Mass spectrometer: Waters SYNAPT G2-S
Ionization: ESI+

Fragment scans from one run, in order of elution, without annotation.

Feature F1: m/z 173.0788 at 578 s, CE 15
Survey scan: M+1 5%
data = [
    (138.8225,100),
    (167.1602,80),
    (108.0826,79),
    (157.0863,77),
    (132.0799,68),
    (143.1333,68),
    (157.9435,62),
    (148.1863,59),
    (168.1424,55),
    (117.0559,55),
    (152.9490,50),
    (161.9681,50),
    (145.9756,48),
    (145.0924,46),
    (107.9861,45),
    (154.1427,45),
    (159.0970,45),
    (106.0665,43)
]

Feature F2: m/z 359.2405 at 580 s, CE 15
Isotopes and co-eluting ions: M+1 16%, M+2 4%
data = [
    (359.2387,100),
    (249.0972,8),
    (105.8595,6),
    (250.9841,6),
    (268.3015,6),
    (105.8506,5),
    (224.8721,5),
    (326.8366,5),
    (158.9687,4),
    (228.1588,4),
    (295.0331,3),
    (304.1286,3)
]

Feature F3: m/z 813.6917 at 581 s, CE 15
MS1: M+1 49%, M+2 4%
data = [
    (813.6984,100),
    (557.4525,22),
    (571.4753,9),
    (537.4829,7),
    (544.5159,7),
    (789.9252,7),
    (732.7428,6),
    (165.0512,6),
    (538.4813,6),
    (754.0034,6),
    (127.1125,6),
    (627.5134,6),
    (109.0988,5),
    (311.3027,5),
    (554.3375,5),
    (339.0724,5),
    (535.4768,5),
    (404.8177,4)
]

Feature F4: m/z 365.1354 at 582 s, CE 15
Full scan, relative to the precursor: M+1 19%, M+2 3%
data = [
    (365.1340,100),
    (333.1684,98),
    (162.0210,80),
    (184.8873,67),
    (323.1835,59),
    (268.1186,57),
    (323.3133,45),
    (231.0944,37),
    (231.1143,37),
    (248.1461,37),
    (326.9722,33)
]

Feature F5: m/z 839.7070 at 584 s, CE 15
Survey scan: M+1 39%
data = [
    (839.7074,100),
    (226.9532,7),
    (449.0942,6),
    (772.8012,5),
    (563.4709,4),
    (436.7041,4),
    (585.4838,4),
    (657.3102,4),
    (327.2924,4),
    (536.4777,3),
    (561.6773,3),
    (586.4835,3),
    (716.4058,3),
    (719.5037,3),
    (783.3968,3),
    (430.3051,3),
    (560.4611,3),
    (828.4021,3)
]

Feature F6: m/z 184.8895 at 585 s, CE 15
data = [
    (131.0606,100),
    (129.0731,88),
    (157.0868,45)
]

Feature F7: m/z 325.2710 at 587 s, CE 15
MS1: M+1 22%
data = [
    (184.0997,100),
    (170.1062,92),
    (282.3488,92),
    (270.3130,72),
    (166.1605,61),
    (169.0767,61),
    (234.7666,58),
    (227.1122,56),
    (219.9933,53),
    (290.9175,53),
    (150.9975,50),
    (245.0423,47),
    (270.1781,47),
    (198.0651,44),
    (173.1071,42),
    (174.1243,42),
    (281.1382,42),
    (263.3216,39)
]

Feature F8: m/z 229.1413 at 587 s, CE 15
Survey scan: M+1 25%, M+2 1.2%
data = [
    (183.0896,100),
    (162.0629,80),
    (190.1158,80),
    (129.0706,76),
    (191.0946,76),
    (229.1425,73),
    (173.1062,70),
    (105.0426,66),
    (173.1181,66),
    (188.1172,63),
    (214.1274,63),
    (214.1087,60),
    (117.0734,57),
    (156.0682,50),
    (161.0699,50),
    (161.1111,47),
    (171.9169,47)
]

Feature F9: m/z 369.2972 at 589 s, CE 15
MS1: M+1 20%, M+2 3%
data = [
    (369.2978,100),
    (240.1487,10),
    (114.8564,10),
    (270.0877,7),
    (120.9703,7),
    (251.1274,7),
    (177.0493,6),
    (335.0996,6),
    (104.9935,5),
    (118.9740,5),
    (204.0960,5)
]

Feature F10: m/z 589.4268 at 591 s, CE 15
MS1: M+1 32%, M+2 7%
data = [
    (589.4271,100),
    (184.8881,4),
    (539.3160,3),
    (253.1088,3),
    (425.6505,2),
    (473.7745,2),
    (166.0013,2),
    (535.9942,2),
    (433.7176,2),
    (509.3357,2),
    (353.9547,2),
    (433.8075,2),
    (490.7712,2),
    (537.0467,2),
    (365.7911,2),
    (387.1517,2),
    (455.5182,2),
    (546.0152,2)
]

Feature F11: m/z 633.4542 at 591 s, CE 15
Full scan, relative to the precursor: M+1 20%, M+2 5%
data = [
    (633.4473,100),
    (633.4559,55),
    (158.9640,43),
    (430.9244,32),
    (418.2077,26),
    (226.9534,26),
    (309.0600,23),
    (370.0136,22),
    (404.2079,22),
    (470.5439,20),
    (290.2427,19),
    (157.1735,19),
    (267.9469,19),
    (104.0588,18),
    (261.0939,18),
    (524.7850,18),
    (414.3904,18),
    (603.2479,18)
]

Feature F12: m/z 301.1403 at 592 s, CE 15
data = [
    (185.2074,100),
    (230.1768,94),
    (160.0499,58),
    (161.1210,48),
    (121.0670,42),
    (245.1206,37),
    (258.1113,32),
    (184.8920,32),
    (283.1648,31),
    (244.7512,29),
    (281.7543,29),
    (173.1362,26),
    (182.0988,26),
    (199.0737,26),
    (230.1650,26),
    (186.9164,24),
    (208.1402,24)
]

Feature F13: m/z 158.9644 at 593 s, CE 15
data = [
    (143.0754,100),
    (145.0771,74),
    (117.0583,55),
    (121.0647,55),
    (146.0604,51),
    (123.1282,43),
    (133.1004,43),
    (146.0846,40),
    (120.0432,36),
    (120.0720,36),
    (132.0799,34)
]

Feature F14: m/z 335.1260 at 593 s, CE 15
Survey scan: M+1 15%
data = [
    (292.2095,100),
    (213.1168,59),
    (225.1525,57),
    (293.1757,53),
    (335.1213,50),
    (200.8677,45),
    (332.1400,45),
    (154.0810,41),
    (296.3297,41),
    (172.7993,39),
    (142.0662,36),
    (297.1421,34),
    (172.1161,34),
    (310.1407,33),
    (137.0618,31),
    (150.0927,28),
    (216.1204,24)
]

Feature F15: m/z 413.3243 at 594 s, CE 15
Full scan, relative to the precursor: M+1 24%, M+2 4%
data = [
    (413.3243,100),
    (191.9779,6),
    (123.9407,6),
    (104.1275,5),
    (231.7602,4),
    (405.0074,4),
    (211.9875,4),
    (377.7086,4),
    (385.2642,4),
    (104.9912,4),
    (390.1571,4),
    (255.1695,3),
    (358.0049,3),
    (295.7354,3),
    (175.9681,3),
    (394.2793,3),
    (400.0050,3),
    (405.7471,3)
]

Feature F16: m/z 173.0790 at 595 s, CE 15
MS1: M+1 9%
data = [
    (160.0436,100),
    (160.0768,90),
    (130.0671,83),
    (135.0552,67),
    (159.0662,53),
    (104.0497,50)
]

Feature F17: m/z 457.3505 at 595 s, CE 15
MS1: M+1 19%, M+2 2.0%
data = [
    (457.3491,100),
    (184.8896,96),
    (361.7655,24),
    (124.0478,21),
    (355.2148,20),
    (374.9081,19),
    (398.0186,19),
    (356.1716,17),
    (184.9834,16),
    (415.2629,16),
    (287.1266,15),
    (128.1091,15),
    (397.1945,14),
    (222.9109,13),
    (152.9910,12),
    (321.1937,12),
    (239.0807,11),
    (322.8630,11)
]

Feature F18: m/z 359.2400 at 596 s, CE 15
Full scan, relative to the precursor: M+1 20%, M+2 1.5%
data = [
    (359.2406,100),
    (317.1903,6),
    (305.1529,4),
    (269.2387,4),
    (263.1816,3),
    (237.1054,3),
    (293.8167,3),
    (315.1366,3),
    (336.9048,3)
]

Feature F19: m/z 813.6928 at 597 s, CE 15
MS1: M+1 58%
data = [
    (813.6967,100),
    (558.4578,6),
    (571.4677,5),
    (537.4833,4),
    (552.4979,4),
    (535.4757,3),
    (557.4456,3),
    (720.0283,3),
    (572.4718,3),
    (559.4689,2),
    (233.2500,2),
    (446.7794,2),
    (560.4633,2),
    (107.0847,2),
    (397.2125,2),
    (557.4342,2),
    (135.0051,2),
    (313.2675,2)
]

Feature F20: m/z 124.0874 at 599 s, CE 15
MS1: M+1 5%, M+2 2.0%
data = [
    (124.0870,100),
    (104.9260,49),
    (110.0511,47),
    (117.8802,45),
    (109.1027,37),
    (113.0071,31)
]

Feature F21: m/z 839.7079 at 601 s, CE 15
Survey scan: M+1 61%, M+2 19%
data = [
    (839.7066,100),
    (583.4692,10),
    (585.4768,9),
    (415.3030,8),
    (659.1866,6),
    (764.8360,6),
    (713.9628,5),
    (307.2211,4),
    (325.8489,4),
    (457.7629,4),
    (583.4599,4),
    (466.2674,3),
    (578.9238,3),
    (647.4247,3),
    (575.5079,3),
    (663.6907,3),
    (765.9048,3),
    (779.6027,3)
]

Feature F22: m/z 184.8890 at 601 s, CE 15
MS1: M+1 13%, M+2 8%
data = [
    (143.0882,100),
    (142.0492,96),
    (107.0858,83),
    (130.0642,71),
    (180.0650,67),
    (174.0978,62)
]

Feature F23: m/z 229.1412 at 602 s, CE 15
data = [
    (229.1407,100),
    (127.0138,70),
    (186.1272,57),
    (157.9595,47),
    (172.1118,47),
    (174.1290,47),
    (188.1084,47),
    (198.9915,47),
    (204.8700,47),
    (170.1120,47),
    (137.8166,45),
    (189.1042,45),
    (221.9277,45),
    (207.2349,41),
    (134.0917,39),
    (205.7890,39),
    (121.0140,38),
    (109.0532,36)
]

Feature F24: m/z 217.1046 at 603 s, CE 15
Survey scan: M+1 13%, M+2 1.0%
data = [
    (217.1022,100),
    (144.0691,74),
    (206.0905,74),
    (121.0872,64),
    (149.0127,62),
    (161.0845,46),
    (176.8946,46),
    (136.0885,39),
    (175.0845,38),
    (149.1057,37),
    (116.0626,34),
    (118.0643,32),
    (144.0821,28),
    (204.0834,28)
]

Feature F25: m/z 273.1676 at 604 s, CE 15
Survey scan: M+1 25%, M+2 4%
data = [
    (273.1696,100),
    (140.9097,36),
    (202.0855,29),
    (243.1008,28),
    (159.0938,28),
    (215.0981,24),
    (242.1673,24),
    (118.0657,21),
    (152.0643,17),
    (176.1189,17),
    (231.0380,16),
    (190.1078,15),
    (149.0700,14),
    (148.0866,13)
]

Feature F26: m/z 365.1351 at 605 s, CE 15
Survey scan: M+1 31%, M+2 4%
data = [
    (308.0086,100),
    (184.8887,87),
    (365.1378,77),
    (207.0995,43),
    (161.1005,33),
    (325.1194,30),
    (243.0980,25),
    (325.2739,25),
    (105.0326,23),
    (223.0996,23)
]

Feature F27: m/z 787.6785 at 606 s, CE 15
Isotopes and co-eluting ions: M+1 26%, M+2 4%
data = [
    (787.6859,100),
    (787.6686,80),
    (480.0478,69),
    (277.1290,64),
    (385.3863,64),
    (625.3455,60),
    (386.8044,60),
    (387.6700,60),
    (335.8842,52),
    (425.1829,52),
    (698.9296,52),
    (610.0426,50),
    (516.4385,48),
    (590.9008,48),
    (703.0828,48),
    (709.0406,48),
    (324.1193,46),
    (527.1609,46)
]

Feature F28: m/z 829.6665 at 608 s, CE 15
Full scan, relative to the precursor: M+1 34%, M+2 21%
data = [
    (829.6697,100),
    (510.4550,26),
    (458.8253,22),
    (557.1155,19),
    (787.6661,19),
    (312.3385,18),
    (624.9926,18),
    (728.9741,16),
    (811.1411,16),
    (226.9503,14),
    (384.9635,14),
    (651.2903,14),
    (795.6547,14),
    (216.9259,12)
]

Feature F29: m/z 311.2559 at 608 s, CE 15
data = [
    (183.1191,100),
    (255.1576,74),
    (224.1308,60),
    (227.1379,55),
    (254.1504,55),
    (213.1122,51),
    (137.9870,45),
    (175.0359,45),
    (226.1376,38),
    (212.1260,34),
    (158.1552,32),
    (191.1358,32)
]

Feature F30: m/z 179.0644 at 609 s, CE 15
data = [
    (179.0663,100),
    (164.0442,93),
    (163.0323,69),
    (136.0217,60),
    (108.0041,41),
    (135.0894,28),
    (139.1047,26),
    (161.0835,26),
    (125.0726,24),
    (107.9999,16)
]

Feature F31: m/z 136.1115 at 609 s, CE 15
data = [
    (109.0100,100),
    (108.0812,68),
    (136.1140,68)
]

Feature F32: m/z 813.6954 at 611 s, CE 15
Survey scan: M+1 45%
data = [
    (813.6901,100),
    (342.9850,17),
    (499.1445,16),
    (807.4479,13),
    (669.5745,12),
    (396.9640,10),
    (573.4724,9),
    (702.5712,8),
    (403.3466,7),
    (359.7974,6),
    (210.8862,6),
    (798.1313,6),
    (363.4217,6),
    (288.8210,5),
    (584.9339,5),
    (593.9053,5),
    (540.4863,5),
    (468.3697,5)
]

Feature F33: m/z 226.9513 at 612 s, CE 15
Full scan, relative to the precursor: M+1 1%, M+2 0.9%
data = [
    (128.0621,100),
    (193.0909,84),
    (167.0737,71),
    (160.0906,59),
    (185.1712,32),
    (186.1218,30),
    (148.0748,25)
]

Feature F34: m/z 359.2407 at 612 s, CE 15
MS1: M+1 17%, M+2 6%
data = [
    (359.2404,100),
    (328.9622,14),
    (106.0283,10),
    (224.8817,9),
    (175.9869,9),
    (300.9070,9),
    (224.0324,7),
    (225.0915,7),
    (271.1463,7),
    (199.1685,6),
    (303.1134,6),
    (113.0416,5),
    (278.1431,5),
    (343.2233,5),
    (150.9971,5)
]

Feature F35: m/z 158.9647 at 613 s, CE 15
data = [
    (147.0914,100),
    (135.0907,80),
    (143.0693,57),
    (145.0886,40)
]

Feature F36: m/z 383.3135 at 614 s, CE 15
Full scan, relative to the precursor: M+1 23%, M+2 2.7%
data = [
    (383.3112,100),
    (383.3180,61),
    (156.2002,29),
    (322.0726,27),
    (316.3755,25),
    (233.8191,20),
    (309.7674,19),
    (110.8757,17),
    (129.9506,16),
    (214.0813,16),
    (182.0178,15),
    (303.2074,15),
    (341.1936,15),
    (337.1355,15),
    (259.0567,14),
    (304.9085,14),
    (344.9146,14),
    (371.2883,14)
]

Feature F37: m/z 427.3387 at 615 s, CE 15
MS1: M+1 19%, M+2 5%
data = [
    (427.3363,100),
    (296.7325,25),
    (173.0780,11),
    (302.9516,9),
    (184.8861,7),
    (335.3180,7),
    (268.2221,6),
    (420.2390,6),
    (405.7427,6),
    (158.9664,6),
    (135.1180,6),
    (167.1038,6),
    (312.2940,6),
    (178.1545,5),
    (326.2310,5),
    (382.1752,5),
    (305.8266,4),
    (193.0059,4)
]

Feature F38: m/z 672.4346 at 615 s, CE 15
data = [
    (672.4412,100),
    (672.4288,72),
    (477.0081,67),
    (234.8982,60),
    (536.0597,59),
    (637.2864,57),
    (273.1846,54),
    (597.7646,54),
    (457.1630,49),
    (474.7832,47),
    (128.9545,44),
    (311.2942,43),
    (398.0332,43),
    (655.9193,43),
    (235.2563,38),
    (419.2798,33),
    (307.1519,31),
    (386.2023,31)
]

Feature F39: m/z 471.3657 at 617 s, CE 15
data = [
    (471.3708,100),
    (135.0031,40),
    (404.3130,39),
    (333.1882,37),
    (270.9833,36),
    (184.8895,33),
    (413.1190,29),
    (442.8557,28),
    (334.2056,25),
    (132.9998,23),
    (303.7170,21),
    (426.6794,21)
]

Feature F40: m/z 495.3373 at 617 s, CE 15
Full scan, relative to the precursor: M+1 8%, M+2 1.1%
data = [
    (495.3376,100),
    (361.8941,92),
    (158.9623,58),
    (244.2470,46),
    (287.0801,42),
    (226.2194,40),
    (408.4052,40),
    (457.3311,38),
    (355.1490,35),
    (391.2952,33)
]

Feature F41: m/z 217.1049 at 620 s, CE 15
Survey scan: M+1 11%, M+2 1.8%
data = [
    (115.0523,100),
    (204.0850,84),
    (161.1073,69),
    (105.0730,67),
    (175.1356,67),
    (134.0944,47),
    (156.0786,44),
    (177.0503,42),
    (108.0587,36),
    (147.0784,36),
    (147.0922,36),
    (148.0866,36),
    (178.1088,33),
    (151.0346,31)
]

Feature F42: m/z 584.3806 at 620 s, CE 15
data = [
    (493.8014,100),
    (286.8913,73),
    (428.1883,67),
    (520.5540,67),
    (184.8867,55),
    (355.2764,51),
    (450.8113,49),
    (390.8790,45),
    (560.6338,45),
    (123.9114,43),
    (391.8605,43),
    (461.3033,41),
    (304.7032,39),
    (463.9879,37),
    (584.3780,37),
    (512.4824,33),
    (575.2579,33),
    (176.9297,31)
]

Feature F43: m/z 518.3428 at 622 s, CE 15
data = [
    (518.3422,100),
    (331.2888,20),
    (331.2500,18),
    (506.9758,16),
    (447.0787,14),
    (399.8044,14),
    (161.0149,13),
    (231.1258,13),
    (184.1409,13),
    (231.1377,13),
    (306.3221,12),
    (299.7523,12),
    (291.3544,12),
    (315.3761,12),
    (401.2866,12),
    (468.1886,12),
    (133.9118,12),
    (162.9710,12)
]

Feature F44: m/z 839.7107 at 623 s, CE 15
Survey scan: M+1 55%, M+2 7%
data = [
    (839.7103,100),
    (585.4832,8),
    (646.8418,6),
    (571.4660,6),
    (581.2193,5),
    (583.4716,5),
    (746.7476,5),
    (609.9795,4),
    (767.7847,4),
    (707.7103,4),
    (227.0869,4),
    (337.3341,4),
    (563.5043,4),
    (559.7278,4),
    (196.1292,4),
    (657.3478,4),
    (776.6697,3),
    (788.9052,3)
]

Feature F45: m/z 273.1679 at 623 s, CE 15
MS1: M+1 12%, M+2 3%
data = [
    (273.1692,100),
    (246.7709,51),
    (155.0901,45),
    (148.0988,38),
    (124.1122,36),
    (231.1243,35),
    (184.0755,29),
    (170.0690,23),
    (190.0600,23),
    (217.0868,23),
    (151.0722,19),
    (183.8359,18),
    (137.1077,17),
    (258.1269,17)
]

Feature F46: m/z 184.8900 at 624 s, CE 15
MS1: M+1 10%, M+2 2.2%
data = [
    (154.0663,100),
    (116.0499,92),
    (169.0930,88),
    (128.0916,69)
]

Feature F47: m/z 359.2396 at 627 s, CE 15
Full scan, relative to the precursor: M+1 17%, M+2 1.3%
data = [
    (359.2392,100),
    (113.0961,28),
    (288.1674,16),
    (334.1623,14),
    (157.0769,12),
    (289.1269,12),
    (316.2955,10),
    (137.1153,10),
    (202.1600,9),
    (295.3409,9),
    (194.9233,9),
    (257.1288,9),
    (336.9809,8),
    (219.1266,7),
    (176.8290,7),
    (280.7680,6),
    (202.2526,6),
    (268.2975,6)
]

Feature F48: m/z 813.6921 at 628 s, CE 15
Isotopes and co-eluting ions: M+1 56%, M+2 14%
data = [
    (813.6892,100),
    (813.7033,52),
    (557.4588,8),
    (553.2682,6),
    (558.4583,5),
    (161.1777,5),
    (428.8389,5),
    (417.1594,4),
    (535.4706,4),
    (572.3501,4),
    (565.5187,4),
    (493.0229,3),
    (537.4748,3),
    (558.4470,3),
    (347.1571,3),
    (569.6337,3),
    (755.6960,3),
    (474.1501,3)
]

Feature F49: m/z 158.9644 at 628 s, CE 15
data = [
    (157.0796,100),
    (130.0667,97),
    (157.0905,86),
    (146.0847,82),
    (146.0958,82),
    (154.0649,68),
    (131.0709,50)
]

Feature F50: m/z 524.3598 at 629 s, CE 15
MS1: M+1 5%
data = [
    (524.3588,100),
    (184.8863,20),
    (400.9941,11),
    (187.0856,11),
    (313.1377,10),
    (446.1875,9),
    (330.7194,8),
    (188.0287,7),
    (270.2199,7),
    (185.0999,6),
    (227.9700,5),
    (377.2674,5),
    (456.3099,5),
    (461.3620,4),
    (483.3599,4)
]

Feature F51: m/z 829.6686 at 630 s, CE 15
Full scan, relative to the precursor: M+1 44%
data = [
    (527.6503,100),
    (223.0131,93),
    (810.9140,85),
    (829.6586,84),
    (568.3468,72),
    (755.7296,72),
    (462.5635,69),
    (771.8046,65),
    (397.3994,60),
    (413.8433,59),
    (699.1321,59),
    (595.0989,58),
    (396.1269,57),
    (618.5345,57),
    (468.5524,55),
    (408.3511,53),
    (377.2891,52),
    (535.0959,52)
]

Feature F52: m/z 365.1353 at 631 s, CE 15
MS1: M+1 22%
data = [
    (299.2003,100),
    (365.1355,95),
    (261.1205,80),
    (347.1714,77),
    (271.3274,75),
    (176.0858,67),
    (203.8571,62),
    (145.9016,58),
    (339.1547,55),
    (224.0317,48),
    (175.1109,45),
    (249.9844,45),
    (231.0590,38),
    (299.9561,38),
    (117.1528,35),
    (295.1325,35)
]

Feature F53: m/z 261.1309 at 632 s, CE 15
data = [
    (178.1229,100),
    (191.1114,96),
    (190.1231,87),
    (134.0995,66),
    (161.0959,49),
    (163.1244,47),
    (205.1792,45),
    (246.1875,34),
    (261.1349,32),
    (177.1107,30)
]

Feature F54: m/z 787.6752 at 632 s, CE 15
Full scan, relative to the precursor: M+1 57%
data = [
    (787.6797,100),
    (198.0733,8),
    (716.4650,7),
    (776.9320,7),
    (763.7521,7),
    (368.9076,6),
    (537.4891,5),
    (296.0738,5),
    (529.9592,5),
    (769.7428,5),
    (319.0315,4),
    (537.3054,4),
    (402.4650,4),
    (638.7315,4),
    (539.3788,3),
    (311.2888,3),
    (783.0918,3),
    (381.8698,3)
]

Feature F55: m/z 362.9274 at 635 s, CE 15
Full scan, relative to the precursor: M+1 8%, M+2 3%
data = [
    (162.0913,100),
    (331.2126,86),
    (213.0100,82),
    (165.0947,71),
    (262.2497,71),
    (162.9989,57),
    (132.0145,54),
    (224.1213,54),
    (225.1308,54),
    (263.1523,54)
]

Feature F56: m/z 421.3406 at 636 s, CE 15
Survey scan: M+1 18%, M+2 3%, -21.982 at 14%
data = [
    (321.1401,100),
    (288.1548,83),
    (133.0235,80),
    (421.3369,63),
    (289.1767,60),
    (305.0151,60),
    (287.1411,51),
    (221.1142,43)
]

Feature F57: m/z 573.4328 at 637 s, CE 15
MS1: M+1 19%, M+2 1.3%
data = [
    (226.9525,100),
    (174.9392,96),
    (232.8957,86),
    (435.7473,86),
    (109.1018,76),
    (166.9501,68),
    (177.1626,68),
    (392.3736,68),
    (495.2920,68),
    (383.0749,64)
]

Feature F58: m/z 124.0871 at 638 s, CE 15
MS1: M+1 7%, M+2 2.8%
data = [
    (124.0888,100),
    (115.8394,19),
    (118.1294,17),
    (115.0007,14),
    (102.0661,12),
    (121.0501,8)
]

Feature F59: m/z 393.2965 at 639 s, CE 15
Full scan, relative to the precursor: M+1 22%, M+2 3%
data = [
    (243.1275,100),
    (276.8190,100),
    (171.9984,100),
    (393.2987,99),
    (252.0091,96),
    (335.3137,91),
    (281.1454,91),
    (255.1404,87),
    (311.6966,87),
    (308.2144,83),
    (332.2233,83),
    (377.2784,83),
    (382.9297,83),
    (351.0855,74),
    (346.7902,70),
    (202.1335,61),
    (332.3806,61)
]

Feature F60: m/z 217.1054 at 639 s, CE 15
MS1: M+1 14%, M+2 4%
data = [
    (148.1113,100),
    (115.0567,89),
    (205.0903,88),
    (154.0148,80),
    (159.0596,77),
    (132.0789,55),
    (160.0863,55),
    (157.0795,52),
    (179.0983,52),
    (115.0525,49),
    (148.0772,48),
    (180.0209,40),
    (199.0855,38),
    (122.0850,35)
]

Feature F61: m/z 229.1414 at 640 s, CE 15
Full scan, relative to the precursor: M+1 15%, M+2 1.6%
data = [
    (148.0864,100),
    (189.1111,45),
    (130.0631,42),
    (229.1442,37),
    (201.0490,24),
    (189.0806,21),
    (149.0735,21),
    (144.0800,20),
    (132.0836,17),
    (212.1203,17),
    (148.0998,15)
]

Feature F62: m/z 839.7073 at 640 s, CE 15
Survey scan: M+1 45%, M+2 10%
data = [
    (839.7074,100),
    (329.2385,4),
    (283.8111,3),
    (535.4824,3),
    (561.4830,3),
    (672.1785,3),
    (532.7669,3),
    (583.4596,3),
    (312.2950,3),
    (647.4930,3),
    (569.4495,2),
    (597.4799,2),
    (732.1994,2),
    (778.0161,2),
    (219.2042,2),
    (612.5103,2),
    (784.5308,2),
    (305.2036,2)
]

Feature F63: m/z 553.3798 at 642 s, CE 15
data = [
    (553.3847,100),
    (553.3735,27),
    (499.1852,6),
    (504.7898,5),
    (526.4964,5),
    (285.1326,4),
    (544.3683,4),
    (115.8565,4),
    (194.9935,4),
    (426.7558,4),
    (505.4435,4),
    (268.1077,4),
    (514.7222,4),
    (195.1243,3),
    (261.1748,3),
    (362.1607,3),
    (369.7404,3),
    (519.0583,3)
]

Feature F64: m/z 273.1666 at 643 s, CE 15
data = [
    (273.1693,100),
    (110.0535,82),
    (187.1094,31),
    (199.0305,28),
    (104.0493,27),
    (207.1509,24),
    (188.0938,21),
    (186.1271,20),
    (200.1295,20),
    (174.1433,18),
    (239.0354,18),
    (254.2439,16),
    (121.0780,16),
    (158.0936,14),
    (189.1459,14),
    (196.1121,14)
]

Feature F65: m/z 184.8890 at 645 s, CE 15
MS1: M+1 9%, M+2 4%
data = [
    (131.0596,100),
    (175.4060,39)
]

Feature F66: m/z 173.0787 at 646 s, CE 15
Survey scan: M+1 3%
data = [
    (161.0931,100),
    (121.0465,55),
    (171.2065,43),
    (131.1351,40),
    (116.9803,37),
    (157.1261,36),
    (140.8928,34),
    (147.0915,33),
    (100.0129,29),
    (157.0922,29),
    (126.1547,28),
    (135.8743,28),
    (136.8339,28),
    (158.0984,27),
    (104.0505,26),
    (106.8512,25),
    (131.0623,25),
    (131.0495,24)
]

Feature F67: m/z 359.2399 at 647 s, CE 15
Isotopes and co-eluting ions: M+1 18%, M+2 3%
data = [
    (359.2424,100),
    (340.2088,24),
    (349.2120,18),
    (125.0164,13),
    (317.8309,13),
    (234.9820,11),
    (324.3145,10),
    (200.1327,10),
    (120.0681,9),
    (316.8223,8),
    (145.0767,6),
    (179.0212,6),
    (268.2939,6),
    (328.3885,6),
    (328.8406,5),
    (148.1105,5),
    (287.9471,5),
    (257.1907,5)
]

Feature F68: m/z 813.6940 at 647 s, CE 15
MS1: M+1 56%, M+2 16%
data = [
    (813.6871,100),
    (535.4741,9),
    (639.0583,6),
    (557.4428,5),
    (558.4567,4),
    (337.2155,4),
    (616.7664,4),
    (557.4694,3),
    (560.4724,3),
    (549.7580,3),
    (706.1998,3),
    (559.4700,3),
    (724.7234,3),
    (480.7641,2),
    (360.8823,2),
    (535.4020,2),
    (709.1762,2),
    (560.4637,2)
]

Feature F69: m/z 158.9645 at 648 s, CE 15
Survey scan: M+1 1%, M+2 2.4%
data = [
    (119.0625,100),
    (140.0500,97),
    (118.0596,79),
    (123.0790,79),
    (109.0789,72),
    (117.0571,55),
    (150.8413,55),
    (143.0703,52)
]

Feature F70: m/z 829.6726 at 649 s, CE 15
data = [
    (829.6646,100),
    (179.0048,91),
    (441.9968,80),
    (827.6864,62),
    (695.7894,50),
    (707.1578,50),
    (508.8759,46),
    (425.2249,45),
    (513.8080,42),
    (723.6893,42),
    (200.8650,38),
    (540.2920,38),
    (747.5406,38),
    (600.4640,37),
    (583.3525,34),
    (739.9661,32),
    (517.1682,30),
    (674.4977,30)
]

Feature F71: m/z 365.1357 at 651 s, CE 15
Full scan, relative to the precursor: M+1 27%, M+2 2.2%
data = [
    (305.6763,100),
    (284.1953,62),
    (227.0829,56),
    (123.0444,56),
    (109.0812,38),
    (188.0291,32),
    (311.0480,32),
    (282.8772,30),
    (305.2901,30),
    (323.0945,30)
]

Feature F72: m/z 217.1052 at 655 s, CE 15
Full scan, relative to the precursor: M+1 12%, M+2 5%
data = [
    (215.1591,100),
    (217.1062,82),
    (175.1131,63),
    (127.0562,61),
    (196.1850,53),
    (117.0700,51),
    (190.8317,49),
    (132.0800,45),
    (163.0895,45),
    (202.0788,39),
    (144.0782,34),
    (134.0692,33),
    (177.0766,33),
    (143.0677,31)
]

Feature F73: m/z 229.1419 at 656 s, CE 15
data = [
    (118.0667,100),
    (213.1138,89),
    (217.1543,85),
    (149.0736,68),
    (134.0986,64),
    (214.1152,62),
    (190.1080,57),
    (108.0539,51),
    (148.0901,47),
    (192.1264,47),
    (229.1405,46),
    (180.9959,43),
    (149.0874,40),
    (176.1193,40),
    (133.0725,36),
    (157.0618,34),
    (134.0722,32),
    (190.1182,32)
]

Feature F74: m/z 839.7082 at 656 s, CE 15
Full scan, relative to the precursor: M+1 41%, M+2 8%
data = [
    (839.7131,100),
    (598.0255,10),
    (158.9662,9),
    (631.2739,8),
    (226.1640,7),
    (571.4655,6),
    (496.7380,5),
    (774.5472,5),
    (447.3055,5),
    (761.9805,5),
    (821.4095,5),
    (563.5047,5),
    (572.4792,5),
    (587.4984,5),
    (576.2311,5),
    (550.4860,5),
    (139.1136,4),
    (564.5135,4)
]
